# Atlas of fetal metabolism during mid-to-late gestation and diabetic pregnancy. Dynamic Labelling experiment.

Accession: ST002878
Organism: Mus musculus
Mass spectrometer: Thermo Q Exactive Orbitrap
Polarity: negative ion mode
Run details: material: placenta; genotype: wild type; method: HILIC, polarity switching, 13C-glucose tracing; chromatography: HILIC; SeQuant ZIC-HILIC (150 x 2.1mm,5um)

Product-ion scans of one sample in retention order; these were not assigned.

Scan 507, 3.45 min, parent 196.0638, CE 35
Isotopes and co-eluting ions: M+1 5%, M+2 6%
68.963; 5
79.956; 13
124.006; 19
152.001; 13
152.037; 7
177.895; 7
196.064; 100

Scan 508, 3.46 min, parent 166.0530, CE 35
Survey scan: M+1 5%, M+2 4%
79.956; 38
80.964; 4
106.979; 3
166.053; 100

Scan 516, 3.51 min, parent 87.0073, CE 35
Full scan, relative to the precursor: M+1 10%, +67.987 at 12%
50.569; 10
54.377; 10
65.671; 12
71.499; 12
87.007; 100

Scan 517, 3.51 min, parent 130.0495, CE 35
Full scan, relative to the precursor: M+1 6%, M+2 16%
58.028; 8
88.039; 100
130.049; 14

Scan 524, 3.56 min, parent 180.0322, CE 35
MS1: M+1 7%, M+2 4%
72.037; 8
72.992; 20
79.956; 9
119.049; 44
135.044; 54
163.039; 100

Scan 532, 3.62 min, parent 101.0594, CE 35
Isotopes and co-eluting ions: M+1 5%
59.012; 100

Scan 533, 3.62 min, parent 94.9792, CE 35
76.969; 100
94.979; 66

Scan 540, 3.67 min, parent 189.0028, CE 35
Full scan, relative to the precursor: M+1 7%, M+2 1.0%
59.012; 39
71.012; 28
72.992; 9
74.023; 15
89.023; 100
99.055; 8
111.055; 6
117.018; 13
143.045; 27
155.045; 21

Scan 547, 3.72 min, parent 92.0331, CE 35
65.013; 1
74.023; 3
75.989; 1
90.017; 2
92.033; 100

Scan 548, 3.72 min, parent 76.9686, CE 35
59.966; 1
76.969; 100

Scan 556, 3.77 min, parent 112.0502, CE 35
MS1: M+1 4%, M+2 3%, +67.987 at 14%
73.093; 1
87.108; 1
112.050; 100

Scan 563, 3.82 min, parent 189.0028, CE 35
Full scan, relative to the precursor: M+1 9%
57.033; 9
58.028; 8
59.032; 11
64.888; 7
74.023; 15
85.028; 39
87.007; 12
89.023; 8
90.026; 7
102.055; 15
103.058; 37
111.007; 31
116.023; 24
118.029; 21
129.018; 9
146.045; 14
147.048; 100

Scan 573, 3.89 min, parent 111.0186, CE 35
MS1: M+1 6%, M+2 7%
83.012; 2
83.049; 2
111.019; 100

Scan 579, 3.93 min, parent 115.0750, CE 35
71.012; 35
71.049; 19
111.088; 5
115.075; 100

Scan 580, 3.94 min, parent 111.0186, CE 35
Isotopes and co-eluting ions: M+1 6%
68.994; 100
69.033; 10
80.915; 9
84.021; 10

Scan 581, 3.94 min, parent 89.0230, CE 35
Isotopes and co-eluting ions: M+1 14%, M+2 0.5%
71.013; 3
87.007; 1
89.023; 100

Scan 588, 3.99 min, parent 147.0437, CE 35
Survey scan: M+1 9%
59.013; 7
68.994; 6
85.028; 9
87.007; 7
99.044; 13
103.058; 9
119.049; 16
134.879; 8
147.044; 100

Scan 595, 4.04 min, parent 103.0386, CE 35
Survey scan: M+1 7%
59.012; 75
73.028; 100
103.039; 42

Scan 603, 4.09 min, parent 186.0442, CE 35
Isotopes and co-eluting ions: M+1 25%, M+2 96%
71.012; 2
114.023; 45
186.044; 100

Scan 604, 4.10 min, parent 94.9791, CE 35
76.969; 100
94.979; 62

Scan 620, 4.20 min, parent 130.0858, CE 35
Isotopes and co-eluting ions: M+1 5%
58.028; 2
88.039; 1
130.086; 100

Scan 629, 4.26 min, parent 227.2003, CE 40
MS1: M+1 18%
110.071; 9
133.989; 3
139.111; 8
152.000; 54
154.061; 3
154.946; 5
198.107; 3
208.957; 6
227.201; 100

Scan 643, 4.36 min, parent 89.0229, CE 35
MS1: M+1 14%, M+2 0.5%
69.942; 1
71.012; 3
76.954; 1
77.909; 1
87.007; 3
89.023; 100

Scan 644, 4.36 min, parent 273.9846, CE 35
63.072; 6
72.899; 7
103.076; 7
118.030; 15
154.946; 9
172.872; 7
255.973; 10
256.278; 8
273.985; 100

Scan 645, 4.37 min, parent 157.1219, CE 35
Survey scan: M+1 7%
65.013; 2
109.880; 2
113.060; 15
134.022; 20
157.122; 100

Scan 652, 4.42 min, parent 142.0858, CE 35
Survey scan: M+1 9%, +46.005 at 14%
97.028; 2
99.925; 3
110.930; 1
142.086; 100

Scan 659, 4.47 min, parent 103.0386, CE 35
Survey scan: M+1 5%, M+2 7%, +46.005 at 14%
59.012; 6
73.028; 100
103.039; 25

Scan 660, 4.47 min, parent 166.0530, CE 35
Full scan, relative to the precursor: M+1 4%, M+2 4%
79.956; 35
80.964; 3
166.053; 100

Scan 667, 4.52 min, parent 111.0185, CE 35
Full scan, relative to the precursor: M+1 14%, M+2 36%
83.013; 12
83.049; 3
105.124; 3
111.019; 100

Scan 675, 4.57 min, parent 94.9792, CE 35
76.969; 100
94.979; 59

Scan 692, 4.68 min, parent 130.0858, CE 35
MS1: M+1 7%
130.041; 2
130.086; 100

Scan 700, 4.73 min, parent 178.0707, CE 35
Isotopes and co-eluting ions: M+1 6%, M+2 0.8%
60.992; 100
79.956; 8
116.070; 8

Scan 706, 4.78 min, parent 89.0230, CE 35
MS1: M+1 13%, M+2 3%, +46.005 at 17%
71.012; 2
87.007; 2
89.023; 100

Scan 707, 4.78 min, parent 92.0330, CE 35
63.067; 1
65.013; 1
74.022; 3
75.989; 2
90.017; 2
92.033; 100

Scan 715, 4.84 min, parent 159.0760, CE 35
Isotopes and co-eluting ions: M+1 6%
59.012; 4
73.090; 3
85.065; 4
87.055; 12
88.039; 69
98.060; 5
115.075; 44
115.086; 49
159.076; 100

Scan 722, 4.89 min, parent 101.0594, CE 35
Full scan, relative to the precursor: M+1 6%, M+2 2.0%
57.033; 15
59.012; 100
73.028; 43
87.836; 14
91.721; 13

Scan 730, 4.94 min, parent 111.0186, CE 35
83.012; 65
83.049; 12
111.018; 100

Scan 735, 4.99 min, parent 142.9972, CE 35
56.995; 13
71.012; 13
74.023; 29
83.049; 11
84.044; 16
88.039; 34
101.059; 31
101.070; 100
102.055; 33
115.002; 11
118.040; 22
127.050; 21

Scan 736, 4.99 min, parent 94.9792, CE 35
76.969; 100
94.979; 57

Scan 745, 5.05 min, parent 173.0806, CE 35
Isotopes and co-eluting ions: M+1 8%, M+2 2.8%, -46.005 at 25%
71.012; 9
74.023; 7
87.055; 22
112.987; 5
129.091; 100
142.997; 15
154.946; 43
155.070; 9
173.081; 43

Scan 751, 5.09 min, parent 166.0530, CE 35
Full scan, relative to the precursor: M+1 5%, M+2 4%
79.956; 35
80.964; 3
166.053; 100

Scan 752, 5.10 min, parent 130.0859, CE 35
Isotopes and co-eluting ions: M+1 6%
58.028; 1
59.996; 1
67.017; 1
68.021; 2
76.942; 1
86.060; 1
88.039; 1
112.039; 1
130.086; 100

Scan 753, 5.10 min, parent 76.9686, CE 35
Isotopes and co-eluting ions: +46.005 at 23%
75.961; 6
76.969; 100

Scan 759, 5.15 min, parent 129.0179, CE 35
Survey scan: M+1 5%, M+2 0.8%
57.033; 26
58.992; 19
67.018; 100
68.994; 14
71.012; 4
83.012; 4
85.028; 19
99.007; 4
129.018; 10

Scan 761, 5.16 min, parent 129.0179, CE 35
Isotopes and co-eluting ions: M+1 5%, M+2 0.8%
50.987; 23
67.017; 32
71.012; 88
73.028; 51
85.029; 29
85.065; 39
87.044; 100
115.158; 28

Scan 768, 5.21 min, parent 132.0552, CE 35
50.959; 7
59.852; 7
68.994; 9
89.195; 9
115.919; 100
125.596; 9

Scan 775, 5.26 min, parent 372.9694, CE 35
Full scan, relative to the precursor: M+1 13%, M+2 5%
57.033; 10
67.018; 6
85.028; 21
111.007; 11
129.018; 85
180.942; 10
198.953; 100
216.964; 39
266.980; 12

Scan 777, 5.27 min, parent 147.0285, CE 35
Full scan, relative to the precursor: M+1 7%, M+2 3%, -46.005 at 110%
57.033; 33
59.012; 69
67.017; 37
71.013; 100
72.992; 32
75.007; 85
85.028; 78
87.007; 83
89.023; 36
129.018; 67
147.028; 87

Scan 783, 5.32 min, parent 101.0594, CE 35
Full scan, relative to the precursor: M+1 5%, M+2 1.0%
59.012; 50
59.024; 55
63.399; 33
64.663; 32
73.028; 100
87.598; 31

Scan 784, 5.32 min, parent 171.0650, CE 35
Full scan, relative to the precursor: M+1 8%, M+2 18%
129.091; 18
150.017; 14
154.946; 100
155.045; 6

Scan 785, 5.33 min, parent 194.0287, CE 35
52.959; 72
53.567; 64
70.139; 79
72.390; 86
79.956; 100
81.808; 77
81.957; 74
160.317; 93
